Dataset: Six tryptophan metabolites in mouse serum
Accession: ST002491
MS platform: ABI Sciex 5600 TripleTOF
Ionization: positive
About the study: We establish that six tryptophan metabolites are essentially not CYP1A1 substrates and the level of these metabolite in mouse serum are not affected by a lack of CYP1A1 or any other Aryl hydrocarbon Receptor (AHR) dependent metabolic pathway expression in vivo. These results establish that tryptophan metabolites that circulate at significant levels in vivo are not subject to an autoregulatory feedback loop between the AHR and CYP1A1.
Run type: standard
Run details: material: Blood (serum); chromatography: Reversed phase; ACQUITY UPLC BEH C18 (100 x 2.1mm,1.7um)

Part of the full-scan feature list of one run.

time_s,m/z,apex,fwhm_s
1044,864.5262,1.6e3,10
1044,764.5936,1.5e3,23
1046,912.5225,1.7e3,16
1046,932.5078,1.5e3,44
1046,812.5432,1.3e3,13
1049,826.5603,3.3e3,36
1049,842.6003,2.0e3,10
1049,792.7125,1.8e3,36
1049,778.5637,1.7e3,26
1049,759.6456,1.4e3,26
1049,802.5787,1.3e3,18
1052,758.1651,2.6e3,31
1052,743.5474,2.4e3,8
1052,434.7617,2.2e3,73
1052,760.6524,1.9e3,18
1052,796.6226,1.6e3,28
1052,782.1009,1.5e3,28
1054,784.0884,2.7e3,18
1054,831.5636,2.0e3,23
1057,823.6007,1.8e3,18
1057,815.6192,1.4e3,18
1059,772.5823,2.9e4,179
1059,794.5786,4.6e3,26
1059,745.5614,2.5e3,13
1059,876.5827,2.4e3,16
1062,818.5952,1.0e4,135
1062,720.5520,1.8e3,28
1062,840.0610,1.6e3,34
1062,743.5368,1.3e3,10
1065,819.8650,2.7e3,26
1065,507.3612,2.5e3,122
1065,850.5778,2.1e3,23
1065,777.5602,1.8e3,21
1067,815.5543,2.3e3,39
1067,435.2652,1.7e3,16
1067,828.5585,1.5e3,13
1067,816.5778,1.5e3,23
1070,785.6603,4.5e3,16
1070,808.0799,2.7e3,16
1070,896.0462,2.7e3,65
